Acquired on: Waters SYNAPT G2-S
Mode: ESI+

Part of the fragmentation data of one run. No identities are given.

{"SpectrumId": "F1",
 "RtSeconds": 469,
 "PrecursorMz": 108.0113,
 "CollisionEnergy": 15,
 "masses": [104.4138],
 "heights": [100]}

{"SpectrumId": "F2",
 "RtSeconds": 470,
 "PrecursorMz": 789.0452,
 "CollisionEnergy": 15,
 "masses": [163.9779, 165.9749, 288.9852, 413.9999, 414.9943, 415.0071, 415.9910, 416.0049, 539.0196, 541.0159],
 "heights": [76, 6, 71, 100, 5, 5, 10, 11, 19, 7]}

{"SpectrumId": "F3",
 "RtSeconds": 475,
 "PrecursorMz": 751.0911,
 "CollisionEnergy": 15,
 "masses": [126.0229, 205.8390, 251.0346, 252.0324, 376.0550, 501.0706, 503.0616, 631.1349, 665.2689, 680.8826],
 "heights": [100, 6, 56, 7, 8, 8, 8, 8, 16, 11]}

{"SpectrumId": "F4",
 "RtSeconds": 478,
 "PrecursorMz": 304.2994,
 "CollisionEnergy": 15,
 "masses": [110.0726, 112.1108, 152.0681, 205.0991, 212.2374, 214.0978, 229.1354, 262.1731, 262.1816, 304.2974],
 "heights": [7, 9, 6, 9, 100, 6, 6, 9, 22, 98]}

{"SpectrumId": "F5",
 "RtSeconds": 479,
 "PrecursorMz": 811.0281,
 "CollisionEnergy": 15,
 "masses": [184.0744, 185.9601, 187.9599, 310.9715, 312.9676, 435.9742, 435.9843, 435.9920, 437.9856, 561.0030],
 "heights": [6, 100, 7, 45, 9, 9, 32, 32, 6, 8]}

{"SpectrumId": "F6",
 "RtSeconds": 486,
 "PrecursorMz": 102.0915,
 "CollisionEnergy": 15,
 "masses": [100.3425, 102.0914],
 "heights": [29, 100]}

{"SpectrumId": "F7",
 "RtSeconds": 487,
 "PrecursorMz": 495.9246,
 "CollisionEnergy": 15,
 "masses": [104.1069, 124.9988, 125.0029, 163.9692, 184.0743, 185.9585, 201.9341, 243.1082, 332.9530, 374.0368],
 "heights": [10, 11, 28, 28, 100, 33, 44, 13, 12, 20]}

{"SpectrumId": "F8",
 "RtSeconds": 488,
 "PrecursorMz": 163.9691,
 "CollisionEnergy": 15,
 "masses": [103.0494, 109.0641, 119.0482, 119.0522, 120.0830, 123.0440, 124.0440, 147.0457, 151.0674, 151.1203],
 "heights": [23, 58, 100, 60, 26, 48, 19, 42, 44, 26]}

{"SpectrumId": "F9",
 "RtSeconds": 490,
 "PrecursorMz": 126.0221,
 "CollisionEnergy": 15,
 "masses": [108.0131],
 "heights": [100]}

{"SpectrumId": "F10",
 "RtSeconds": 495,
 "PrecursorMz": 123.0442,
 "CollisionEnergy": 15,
 "masses": [112.6648, 123.0445],
 "heights": [100, 93]}

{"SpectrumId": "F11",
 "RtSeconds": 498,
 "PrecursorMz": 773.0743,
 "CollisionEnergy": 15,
 "masses": [148.0042, 273.0188, 275.0142, 398.0324, 399.0342, 400.0234, 523.0447],
 "heights": [100, 59, 5, 54, 4, 7, 22]}

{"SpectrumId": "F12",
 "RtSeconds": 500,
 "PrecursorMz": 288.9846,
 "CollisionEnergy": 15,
 "masses": [109.0736, 112.0408, 163.9689, 164.9675, 172.0722, 219.1335, 246.0829],
 "heights": [5, 4, 100, 5, 5, 4, 4]}

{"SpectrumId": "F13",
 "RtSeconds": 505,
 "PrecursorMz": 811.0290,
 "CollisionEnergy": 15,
 "masses": [126.0217, 185.9595, 187.9559, 187.9609, 310.9733, 312.9733, 435.9757, 435.9867, 437.9823, 560.9946],
 "heights": [7, 100, 6, 7, 78, 8, 13, 58, 12, 7]}

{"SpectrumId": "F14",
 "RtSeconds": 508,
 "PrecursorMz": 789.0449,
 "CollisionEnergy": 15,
 "masses": [163.9787, 165.9743, 288.9853, 290.9826, 413.9996, 414.9962, 415.0092, 415.9955, 539.0158, 541.0102],
 "heights": [54, 6, 68, 6, 100, 7, 5, 18, 17, 5]}

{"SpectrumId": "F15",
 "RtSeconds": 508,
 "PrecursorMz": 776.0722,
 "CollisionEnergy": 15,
 "masses": [148.0043, 149.9999, 273.0180, 275.0143, 275.0200, 398.0314, 399.0346, 400.0286, 523.0458, 525.0434],
 "heights": [100, 23, 45, 27, 10, 28, 8, 37, 7, 17]}

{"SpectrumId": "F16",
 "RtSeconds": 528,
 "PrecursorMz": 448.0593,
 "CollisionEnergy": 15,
 "masses": [120.0835, 124.0059, 126.0664, 251.1383, 271.0561, 306.1936, 349.1410, 417.6605, 422.9899, 448.0602],
 "heights": [2, 3, 2, 3, 2, 2, 2, 2, 3, 100]}

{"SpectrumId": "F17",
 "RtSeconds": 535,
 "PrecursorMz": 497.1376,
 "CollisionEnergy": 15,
 "masses": [164.9882, 180.9830, 186.1060, 194.0147, 208.9777, 209.0382, 224.0616, 268.0516, 269.0543, 270.0491],
 "heights": [28, 15, 22, 5, 5, 5, 8, 100, 10, 11]}

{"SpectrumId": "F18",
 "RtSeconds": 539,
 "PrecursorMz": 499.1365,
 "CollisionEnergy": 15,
 "masses": [127.0334, 164.9881, 166.9856, 180.9836, 182.9806, 186.1060, 226.0581, 268.0515, 269.0540, 270.0493],
 "heights": [10, 18, 29, 13, 13, 34, 9, 65, 38, 100]}

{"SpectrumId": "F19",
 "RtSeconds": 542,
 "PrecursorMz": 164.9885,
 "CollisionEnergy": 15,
 "masses": [112.0404, 136.0648, 136.1131, 139.0203, 141.0725, 151.0193, 151.0963, 152.1089, 153.0343, 154.0000],
 "heights": [41, 47, 37, 45, 53, 41, 100, 76, 76, 67]}

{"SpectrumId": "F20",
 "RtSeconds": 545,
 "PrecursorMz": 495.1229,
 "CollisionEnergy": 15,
 "masses": [164.9884, 180.9836, 186.1055, 207.0226, 222.0467, 268.0513, 304.9920, 320.9858, 392.0598, 408.0547],
 "heights": [49, 18, 28, 40, 16, 100, 55, 39, 19, 32]}

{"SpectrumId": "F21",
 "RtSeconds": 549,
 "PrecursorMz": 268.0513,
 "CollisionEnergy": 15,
 "masses": [112.0366, 123.0683, 137.0710, 138.0201, 152.8116, 164.0374, 184.0894, 194.0136, 210.0434, 230.0651],
 "heights": [47, 39, 41, 51, 37, 52, 53, 87, 100, 36]}

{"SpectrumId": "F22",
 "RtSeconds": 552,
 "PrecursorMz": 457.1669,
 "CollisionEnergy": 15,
 "masses": [113.1074, 125.0167, 184.0897, 185.0971, 212.2368, 310.1130, 312.1078, 326.1083, 366.4091],
 "heights": [11, 5, 100, 26, 5, 10, 4, 8, 10]}

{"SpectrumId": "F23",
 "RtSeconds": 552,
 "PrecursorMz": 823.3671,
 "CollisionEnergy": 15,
 "masses": [176.8765, 187.1124, 551.4976, 669.3203, 678.8582, 734.2362, 765.4028, 765.4861, 802.8264, 823.3672],
 "heights": [96, 17, 23, 20, 18, 17, 21, 17, 21, 100]}

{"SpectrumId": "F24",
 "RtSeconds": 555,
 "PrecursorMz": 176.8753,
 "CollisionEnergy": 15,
 "masses": [107.0350, 112.0246, 133.0785, 134.0725, 144.0564, 164.0395, 165.1402, 176.8754],
 "heights": [28, 17, 64, 15, 41, 14, 14, 100]}

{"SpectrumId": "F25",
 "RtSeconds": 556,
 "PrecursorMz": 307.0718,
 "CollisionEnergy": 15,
 "masses": [112.1125, 204.1221, 226.0166, 229.9865, 230.9932, 231.9816, 244.1738, 250.8058, 262.1827, 295.2039],
 "heights": [11, 17, 37, 100, 12, 10, 10, 25, 11, 10]}

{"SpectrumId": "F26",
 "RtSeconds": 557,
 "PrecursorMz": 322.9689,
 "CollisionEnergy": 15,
 "masses": [120.0421, 157.8902, 203.1524, 230.9220, 241.9866, 261.0247, 290.0084, 307.2003, 312.8370, 322.9674],
 "heights": [10, 10, 11, 100, 37, 9, 39, 10, 33, 60]}

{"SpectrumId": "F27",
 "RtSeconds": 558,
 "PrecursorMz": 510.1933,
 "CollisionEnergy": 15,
 "masses": [122.0715, 126.0241, 127.0322, 149.0817, 167.0923, 176.8755, 185.0982, 186.1045, 253.1113, 281.1064],
 "heights": [9, 21, 10, 14, 25, 26, 100, 21, 14, 30]}

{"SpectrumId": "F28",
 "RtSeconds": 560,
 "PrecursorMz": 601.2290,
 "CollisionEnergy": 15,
 "masses": [176.8759, 178.8710, 178.8777, 250.8103, 347.0721, 470.1574, 524.1577, 593.5475, 593.5626, 601.2326],
 "heights": [100, 27, 6, 14, 5, 6, 6, 5, 7, 8]}

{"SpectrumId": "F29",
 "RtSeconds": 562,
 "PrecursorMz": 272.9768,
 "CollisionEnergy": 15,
 "masses": [107.0195, 127.0875, 136.9407, 176.9357, 179.9749, 180.9195, 183.9738, 215.0103, 249.1061, 271.0757],
 "heights": [71, 52, 51, 100, 55, 48, 50, 52, 54, 56]}

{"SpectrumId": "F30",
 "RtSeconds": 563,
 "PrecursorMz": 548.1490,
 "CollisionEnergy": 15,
 "masses": [176.8757, 178.8725, 223.0554, 445.0804, 445.0898, 461.0828, 462.0911, 489.0796, 548.1509],
 "heights": [100, 19, 6, 5, 6, 22, 4, 6, 6]}

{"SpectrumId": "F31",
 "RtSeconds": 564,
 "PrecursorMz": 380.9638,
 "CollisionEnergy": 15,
 "masses": [192.8831, 240.2321, 252.9737, 279.1667, 298.1754, 321.1761, 330.2179, 350.9046, 360.2959, 362.1584],
 "heights": [54, 100, 45, 39, 55, 39, 51, 49, 48, 41]}

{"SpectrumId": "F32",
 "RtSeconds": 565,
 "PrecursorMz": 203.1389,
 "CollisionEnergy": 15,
 "masses": [132.8870, 133.0787, 160.8788, 163.1052],
 "heights": [49, 64, 58, 100]}

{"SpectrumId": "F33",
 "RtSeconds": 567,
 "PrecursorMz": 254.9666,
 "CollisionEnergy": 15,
 "masses": [104.0325, 178.1060, 199.1371, 216.1808, 224.0258, 232.8965, 235.0450, 237.9210],
 "heights": [41, 39, 53, 67, 42, 100, 44, 53]}

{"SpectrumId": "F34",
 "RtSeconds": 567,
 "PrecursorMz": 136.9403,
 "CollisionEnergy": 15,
 "masses": [105.0595],
 "heights": [100]}

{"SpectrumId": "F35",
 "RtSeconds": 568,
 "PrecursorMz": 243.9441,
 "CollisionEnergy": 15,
 "masses": [110.0712, 130.0889, 192.0677, 201.0660],
 "heights": [100, 32, 43, 62]}

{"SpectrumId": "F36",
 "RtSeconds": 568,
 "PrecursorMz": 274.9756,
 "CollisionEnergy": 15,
 "masses": [129.0704, 133.0204, 173.0497, 174.1027, 176.8744, 176.9322, 178.9367, 183.0353, 199.0327, 201.0447],
 "heights": [8, 9, 9, 10, 8, 11, 7, 7, 6, 100]}

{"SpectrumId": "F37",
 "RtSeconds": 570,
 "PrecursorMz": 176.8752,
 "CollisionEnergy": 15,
 "masses": [112.0554, 127.8655, 129.0938, 132.8847, 160.0293, 165.0048, 169.1633, 171.0266, 174.8961, 176.8755],
 "heights": [13, 13, 12, 20, 14, 12, 24, 45, 17, 100]}

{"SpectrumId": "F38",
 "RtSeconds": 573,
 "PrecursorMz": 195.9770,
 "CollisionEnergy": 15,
 "masses": [111.1116, 130.9815, 167.0690],
 "heights": [67, 100, 76]}

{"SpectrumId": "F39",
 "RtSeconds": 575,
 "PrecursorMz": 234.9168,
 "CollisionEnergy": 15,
 "masses": [135.0710, 177.0634, 178.8779, 189.9046, 197.1746, 227.2583],
 "heights": [90, 49, 29, 41, 100, 82]}

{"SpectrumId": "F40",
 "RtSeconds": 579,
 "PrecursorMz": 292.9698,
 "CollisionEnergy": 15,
 "masses": [102.1364, 120.0802, 165.9639, 165.9689, 167.9715, 178.0055, 195.9777, 204.1620, 241.9952],
 "heights": [18, 12, 24, 100, 10, 11, 24, 17, 11]}

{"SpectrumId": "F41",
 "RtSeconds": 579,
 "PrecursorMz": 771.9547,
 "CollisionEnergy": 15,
 "masses": [165.9666, 167.9650, 176.8759, 292.9694, 294.9688, 419.9724, 421.9706],
 "heights": [100, 10, 14, 45, 5, 13, 4]}

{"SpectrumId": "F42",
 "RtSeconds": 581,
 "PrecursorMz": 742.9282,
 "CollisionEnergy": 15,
 "masses": [165.9668, 167.9657, 176.8754, 178.8717, 292.9692, 294.9676, 419.9710],
 "heights": [100, 9, 36, 4, 37, 5, 6]}

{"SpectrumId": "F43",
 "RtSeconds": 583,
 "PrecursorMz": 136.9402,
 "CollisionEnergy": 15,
 "masses": [100.8983, 104.8566, 108.0381, 109.0354, 110.1220, 132.8643, 132.9969, 134.1094, 134.8248, 134.9660],
 "heights": [56, 55, 79, 54, 100, 50, 79, 62, 58, 56]}

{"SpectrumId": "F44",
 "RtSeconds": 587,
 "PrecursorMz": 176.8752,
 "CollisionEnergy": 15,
 "masses": [100.0948, 102.9674, 115.0707, 131.8660, 141.1472, 143.0804, 148.1800, 164.9726, 168.1133, 176.8756],
 "heights": [12, 10, 9, 10, 12, 11, 11, 10, 9, 100]}

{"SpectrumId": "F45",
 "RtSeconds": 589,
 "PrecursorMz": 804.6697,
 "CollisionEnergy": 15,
 "masses": [176.8757, 178.8725, 314.7869, 316.7846, 370.7525, 412.7611, 412.7672, 414.7545, 452.7009, 454.6985],
 "heights": [100, 15, 32, 10, 10, 17, 8, 4, 8, 10]}

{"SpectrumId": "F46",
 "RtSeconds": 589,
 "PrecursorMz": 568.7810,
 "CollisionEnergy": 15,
 "masses": [176.8752, 178.8737],
 "heights": [100, 28]}

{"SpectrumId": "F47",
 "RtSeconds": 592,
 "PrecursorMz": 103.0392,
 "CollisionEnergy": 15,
 "masses": [102.6864, 103.1936],
 "heights": [42, 100]}

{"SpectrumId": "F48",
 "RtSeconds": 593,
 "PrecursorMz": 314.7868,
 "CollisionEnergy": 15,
 "masses": [176.8752, 178.8745],
 "heights": [100, 18]}

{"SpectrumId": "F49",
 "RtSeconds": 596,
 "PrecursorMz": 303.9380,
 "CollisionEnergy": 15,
 "masses": [102.0315, 114.0622, 180.0920, 212.2366, 214.1443, 223.8088, 225.1186, 226.0000, 243.9183, 246.0782],
 "heights": [5, 5, 5, 100, 5, 6, 5, 6, 14, 5]}

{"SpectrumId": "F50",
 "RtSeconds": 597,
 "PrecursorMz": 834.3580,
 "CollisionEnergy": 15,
 "masses": [176.8766, 178.8736, 221.0844, 222.0858, 266.9939, 282.0494, 355.0668, 356.0758, 834.3458, 834.3635],
 "heights": [49, 18, 15, 16, 12, 16, 25, 22, 29, 100]}

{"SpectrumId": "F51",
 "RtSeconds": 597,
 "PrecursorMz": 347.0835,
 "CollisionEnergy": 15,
 "masses": [107.0840, 111.0761, 121.9681, 130.0479, 135.0904, 136.0622, 212.1708, 224.0588, 230.9268, 256.2623],
 "heights": [13, 22, 12, 17, 14, 100, 15, 18, 17, 22]}

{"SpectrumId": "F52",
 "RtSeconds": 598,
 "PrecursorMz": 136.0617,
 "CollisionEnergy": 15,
 "masses": [136.0640],
 "heights": [100]}

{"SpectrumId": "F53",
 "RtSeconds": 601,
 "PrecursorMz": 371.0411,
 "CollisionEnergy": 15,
 "masses": [119.0348, 136.0620, 176.8744],
 "heights": [5, 100, 6]}

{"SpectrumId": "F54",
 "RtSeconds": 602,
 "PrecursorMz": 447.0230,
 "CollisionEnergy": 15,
 "masses": [176.8737, 176.8777, 178.8759, 332.0093, 363.9735, 387.9709, 403.9275, 419.9417, 421.9366, 447.0239],
 "heights": [21, 16, 12, 11, 11, 54, 10, 37, 17, 100]}

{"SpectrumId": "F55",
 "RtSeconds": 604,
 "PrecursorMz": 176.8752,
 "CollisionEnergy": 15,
 "masses": [100.8732, 102.0910, 108.0832, 113.0798, 117.0722, 121.9049, 135.0669, 141.0071, 149.0718, 173.9638],
 "heights": [56, 65, 64, 74, 86, 100, 82, 68, 58, 86]}

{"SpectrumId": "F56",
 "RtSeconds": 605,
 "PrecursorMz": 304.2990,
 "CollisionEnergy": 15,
 "masses": [125.0588, 135.0328, 186.0901, 212.2345, 212.2402, 213.2411, 218.1003, 232.1273, 266.9993, 304.2974],
 "heights": [9, 12, 8, 56, 46, 14, 9, 7, 9, 100]}

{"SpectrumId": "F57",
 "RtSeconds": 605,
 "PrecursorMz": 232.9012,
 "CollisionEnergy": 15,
 "masses": [138.0686, 170.0824, 175.0876, 178.1392, 179.0829, 179.1029, 191.0467, 191.1549, 201.1867, 207.0640],
 "heights": [70, 55, 48, 52, 80, 61, 59, 100, 95, 55]}

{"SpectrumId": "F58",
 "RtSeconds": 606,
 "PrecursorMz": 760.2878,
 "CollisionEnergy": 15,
 "masses": [147.0667, 176.8750, 221.0833, 281.0529, 282.0528, 283.0483, 341.0213, 342.0172, 355.0686, 760.2953],
 "heights": [35, 45, 40, 100, 81, 88, 43, 54, 30, 73]}

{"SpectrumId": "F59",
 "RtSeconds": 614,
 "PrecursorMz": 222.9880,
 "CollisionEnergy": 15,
 "masses": [121.0642, 137.0842, 137.0944, 164.0602, 181.1298, 191.0011, 207.0721, 208.1869, 218.0597],
 "heights": [56, 42, 60, 100, 42, 51, 58, 33, 78]}

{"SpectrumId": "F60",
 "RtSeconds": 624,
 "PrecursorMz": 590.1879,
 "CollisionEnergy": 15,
 "masses": [122.0712, 123.0745, 123.0799, 167.0919, 316.0966, 317.0927, 459.1469, 460.1496, 461.1451, 590.1876],
 "heights": [100, 34, 17, 16, 37, 37, 25, 73, 90, 54]}

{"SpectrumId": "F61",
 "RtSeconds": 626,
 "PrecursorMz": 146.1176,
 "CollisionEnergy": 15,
 "masses": [100.0775, 110.0156, 119.0382, 132.9110, 136.9313, 146.1194],
 "heights": [10, 9, 13, 9, 21, 100]}

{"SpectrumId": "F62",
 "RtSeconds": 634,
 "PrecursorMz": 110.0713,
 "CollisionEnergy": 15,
 "masses": [108.7845, 110.0705, 110.5179],
 "heights": [70, 100, 29]}

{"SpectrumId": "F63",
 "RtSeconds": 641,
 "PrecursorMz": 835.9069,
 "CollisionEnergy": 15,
 "masses": [221.0856, 266.9941, 281.0534, 283.0511, 342.0154, 355.0694, 356.0669, 526.0327, 835.8984, 835.9169],
 "heights": [61, 52, 60, 67, 70, 78, 65, 60, 100, 78]}

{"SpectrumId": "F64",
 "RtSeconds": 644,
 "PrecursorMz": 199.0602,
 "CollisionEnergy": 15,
 "masses": [105.0711, 109.0742, 112.0351, 112.0409, 117.0580, 123.0537, 124.0377, 168.0766, 181.0745, 184.9684],
 "heights": [88, 53, 88, 57, 61, 76, 56, 61, 100, 68]}

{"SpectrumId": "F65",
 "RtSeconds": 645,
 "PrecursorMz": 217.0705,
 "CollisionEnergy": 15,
 "masses": [109.0375, 113.1163, 119.0818, 130.0706, 130.0853, 131.0467, 132.0633, 165.1034, 175.1425, 200.1759],
 "heights": [46, 48, 38, 77, 77, 50, 92, 100, 75, 71]}

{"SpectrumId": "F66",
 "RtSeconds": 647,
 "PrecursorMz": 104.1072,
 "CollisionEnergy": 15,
 "masses": [104.1078, 104.2087],
 "heights": [100, 98]}

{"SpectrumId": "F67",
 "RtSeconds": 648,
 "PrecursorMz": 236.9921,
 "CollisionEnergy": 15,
 "masses": [104.1219, 121.0787, 125.0002, 135.0549, 148.0919, 181.0244, 181.0303, 185.0820, 195.0896, 209.0721],
 "heights": [11, 5, 100, 7, 5, 6, 5, 7, 5, 6]}

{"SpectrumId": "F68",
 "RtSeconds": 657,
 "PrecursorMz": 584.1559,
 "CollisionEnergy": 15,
 "masses": [129.1007, 136.0628, 584.1562],
 "heights": [1, 1, 100]}

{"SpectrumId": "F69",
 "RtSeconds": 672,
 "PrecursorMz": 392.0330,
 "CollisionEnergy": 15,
 "masses": [124.9376, 142.9474, 180.0253, 238.9682, 256.9786, 290.0858, 291.0881, 374.0226, 375.0242, 392.0333],
 "heights": [67, 15, 8, 4, 11, 41, 5, 100, 16, 46]}

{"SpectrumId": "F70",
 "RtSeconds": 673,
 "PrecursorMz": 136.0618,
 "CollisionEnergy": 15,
 "masses": [119.0324],
 "heights": [100]}

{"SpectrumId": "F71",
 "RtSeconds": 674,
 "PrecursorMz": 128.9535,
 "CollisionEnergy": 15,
 "masses": [128.9539],
 "heights": [100]}

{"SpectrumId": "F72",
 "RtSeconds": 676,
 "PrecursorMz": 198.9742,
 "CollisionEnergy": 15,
 "masses": [102.1353, 105.0941, 119.9738, 128.1192, 129.0150, 166.9036, 168.9957, 185.1182, 189.9859, 198.9741],
 "heights": [40, 51, 67, 49, 48, 100, 45, 62, 49, 84]}

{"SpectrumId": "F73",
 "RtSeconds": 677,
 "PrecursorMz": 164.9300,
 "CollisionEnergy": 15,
 "masses": [110.3190, 122.0724, 150.0256, 151.5588, 164.9286],
 "heights": [77, 100, 27, 86, 45]}

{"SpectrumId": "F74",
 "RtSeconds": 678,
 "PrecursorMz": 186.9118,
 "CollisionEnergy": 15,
 "masses": [131.0634, 139.0504, 165.4179, 186.9132],
 "heights": [34, 28, 24, 100]}

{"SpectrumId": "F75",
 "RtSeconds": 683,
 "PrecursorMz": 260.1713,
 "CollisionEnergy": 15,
 "masses": [138.0532, 147.9275, 156.0669, 172.1071, 173.0941, 186.9114, 186.9165, 198.0855, 215.1120, 215.1373],
 "heights": [11, 11, 31, 13, 14, 100, 27, 17, 14, 19]}

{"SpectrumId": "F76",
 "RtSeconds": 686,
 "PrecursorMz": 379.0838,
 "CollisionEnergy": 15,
 "masses": [124.9371, 128.9537, 164.9296, 186.9121, 198.9743, 206.9414, 218.9380, 218.9441, 286.9893, 340.8791],
 "heights": [7, 37, 27, 28, 91, 13, 17, 14, 100, 10]}

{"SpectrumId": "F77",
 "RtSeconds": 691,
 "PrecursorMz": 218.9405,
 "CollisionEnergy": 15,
 "masses": [100.1122, 102.0889, 124.9411, 130.0729, 158.0979, 164.9306, 190.8702, 194.1027, 200.9706, 218.9430],
 "heights": [100, 39, 33, 73, 35, 33, 62, 67, 52, 60]}

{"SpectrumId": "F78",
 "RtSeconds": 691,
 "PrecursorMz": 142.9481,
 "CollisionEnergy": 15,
 "masses": [142.5914],
 "heights": [100]}

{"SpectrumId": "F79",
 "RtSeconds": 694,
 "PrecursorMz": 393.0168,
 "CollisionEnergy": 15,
 "masses": [124.9376, 142.9484, 159.0274, 181.0099, 182.0137, 196.9587, 238.9690, 256.9795, 393.0179],
 "heights": [26, 73, 22, 100, 7, 4, 7, 54, 18]}

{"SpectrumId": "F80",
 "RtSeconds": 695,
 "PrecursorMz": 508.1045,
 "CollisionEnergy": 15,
 "masses": [136.0619, 137.0639, 200.9312, 216.9863, 250.0928, 293.0980, 305.0844, 315.0808, 437.1503, 486.1038],
 "heights": [100, 12, 11, 8, 9, 9, 8, 13, 11, 8]}

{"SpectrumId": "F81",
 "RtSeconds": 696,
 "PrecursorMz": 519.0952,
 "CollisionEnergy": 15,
 "masses": [119.0361, 136.0620, 142.9488, 164.9319, 186.9134, 202.9917, 250.0923, 436.9826, 437.9801, 508.0856],
 "heights": [5, 33, 7, 28, 5, 100, 7, 70, 7, 9]}

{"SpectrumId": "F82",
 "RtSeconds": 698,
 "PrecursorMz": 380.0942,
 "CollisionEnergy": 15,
 "masses": [121.0523, 133.8925, 164.9294, 189.0196, 189.0273, 196.9598, 243.0344, 262.9659, 280.9795, 380.0966],
 "heights": [12, 13, 100, 13, 17, 21, 18, 16, 41, 73]}

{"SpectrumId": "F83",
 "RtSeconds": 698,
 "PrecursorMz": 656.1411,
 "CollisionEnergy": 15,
 "masses": [211.9962, 296.0172, 305.0830, 347.0934, 407.1143, 467.1351, 468.1386, 656.1425],
 "heights": [67, 6, 5, 6, 7, 100, 15, 56]}

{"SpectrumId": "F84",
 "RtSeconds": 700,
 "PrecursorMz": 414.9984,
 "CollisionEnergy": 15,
 "masses": [128.9522, 149.0224, 164.9263, 164.9317, 168.1140, 172.1096, 181.0096, 313.0517, 326.9673, 414.9997],
 "heights": [15, 6, 11, 20, 6, 6, 100, 42, 9, 17]}

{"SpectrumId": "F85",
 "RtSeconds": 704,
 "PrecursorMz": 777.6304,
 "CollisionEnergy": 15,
 "masses": [136.0617, 276.1410, 629.1620, 672.8359, 672.8523, 701.3619, 718.3940, 718.8832, 722.7113, 775.9857],
 "heights": [54, 98, 73, 100, 88, 56, 67, 68, 54, 54]}

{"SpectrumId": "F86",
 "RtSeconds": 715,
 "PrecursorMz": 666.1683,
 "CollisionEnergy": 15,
 "masses": [293.0983, 294.1007, 295.0949, 437.1512, 438.1534, 439.1488, 440.1501, 567.1952, 568.1912, 666.1679],
 "heights": [21, 22, 27, 33, 85, 100, 17, 46, 63, 32]}

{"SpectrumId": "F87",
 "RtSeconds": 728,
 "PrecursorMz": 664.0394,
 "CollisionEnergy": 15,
 "masses": [136.0623, 200.9322, 266.9428, 296.9518, 312.0482, 314.9636, 330.0599, 334.0309, 437.1505, 450.0172],
 "heights": [16, 15, 15, 14, 17, 100, 16, 27, 27, 71]}

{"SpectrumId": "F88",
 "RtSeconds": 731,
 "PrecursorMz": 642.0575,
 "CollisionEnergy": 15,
 "masses": [136.0622, 137.0653, 410.0262, 428.0350],
 "heights": [100, 11, 4, 29]}

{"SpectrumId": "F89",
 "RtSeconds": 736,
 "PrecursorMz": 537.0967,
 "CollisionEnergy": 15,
 "masses": [130.0499, 136.0619, 137.0650, 177.0327, 231.0431, 261.1263, 293.0979, 428.0354, 437.1504, 508.0003],
 "heights": [4, 100, 5, 7, 5, 6, 10, 7, 19, 6]}

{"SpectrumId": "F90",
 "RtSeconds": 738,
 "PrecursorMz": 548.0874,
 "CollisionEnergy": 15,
 "masses": [136.0618, 293.0977, 312.0479, 330.0595, 334.0303, 413.0577, 428.0331, 432.0066, 437.1519, 459.1335],
 "heights": [100, 15, 27, 17, 16, 9, 9, 9, 18, 10]}

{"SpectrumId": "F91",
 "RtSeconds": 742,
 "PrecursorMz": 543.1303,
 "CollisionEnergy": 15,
 "masses": [126.0563, 136.0626, 177.0332, 250.0906, 254.0915, 305.0798, 344.1258, 447.2204, 484.2383, 543.1293],
 "heights": [3, 8, 2, 3, 2, 3, 4, 3, 3, 100]}

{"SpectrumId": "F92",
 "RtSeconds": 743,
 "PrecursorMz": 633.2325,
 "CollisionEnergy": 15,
 "masses": [130.0504, 208.0614, 225.0875, 238.0705, 273.1080, 278.0736, 296.0851, 362.0446, 377.0555, 506.0980],
 "heights": [38, 100, 57, 19, 28, 17, 16, 56, 38, 62]}

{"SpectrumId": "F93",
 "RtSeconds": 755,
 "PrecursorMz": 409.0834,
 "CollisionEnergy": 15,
 "masses": [109.0764, 113.0171, 139.0329, 153.0651, 185.0378, 186.0424, 199.0701, 231.0438, 232.0476, 233.0398],
 "heights": [5, 6, 10, 9, 50, 5, 5, 100, 7, 5]}

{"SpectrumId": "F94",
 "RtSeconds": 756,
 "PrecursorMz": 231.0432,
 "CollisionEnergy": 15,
 "masses": [112.0193, 113.0189, 114.0256, 128.1083, 131.9986, 139.0324, 185.0344, 185.0391, 187.0323, 231.0432],
 "heights": [8, 9, 11, 7, 9, 81, 44, 100, 10, 54]}

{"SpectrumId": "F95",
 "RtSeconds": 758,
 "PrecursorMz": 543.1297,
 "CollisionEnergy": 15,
 "masses": [542.1445, 543.1301],
 "heights": [1, 100]}

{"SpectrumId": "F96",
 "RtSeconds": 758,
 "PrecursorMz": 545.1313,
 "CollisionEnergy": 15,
 "masses": [136.0628, 140.0148, 141.0842, 161.0752, 187.0548, 323.2129, 375.0977, 416.0435, 430.1948, 545.1313],
 "heights": [1, 1, 1, 1, 1, 1, 1, 1, 1, 100]}

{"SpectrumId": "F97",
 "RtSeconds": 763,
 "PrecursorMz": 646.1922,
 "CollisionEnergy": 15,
 "masses": [136.0625, 142.0264, 527.1586],
 "heights": [6, 100, 12]}

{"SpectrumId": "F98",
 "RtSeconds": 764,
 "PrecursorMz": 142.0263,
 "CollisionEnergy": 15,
 "masses": [113.0445, 116.3937],
 "heights": [100, 50]}

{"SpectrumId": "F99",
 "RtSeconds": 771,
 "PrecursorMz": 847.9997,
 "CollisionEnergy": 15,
 "masses": [120.0810, 129.1030, 178.0034, 809.7389, 812.0654, 830.4243, 834.4537, 844.2994, 844.4540, 844.6172],
 "heights": [100, 59, 52, 47, 40, 47, 41, 43, 42, 47]}

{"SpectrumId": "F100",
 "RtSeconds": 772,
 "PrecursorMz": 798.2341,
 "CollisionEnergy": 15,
 "masses": [110.0705, 120.0785, 120.0827, 129.1015, 155.0816, 191.9803, 377.0551, 715.5788, 762.7529, 785.1141],
 "heights": [62, 75, 80, 100, 57, 57, 71, 62, 63, 58]}
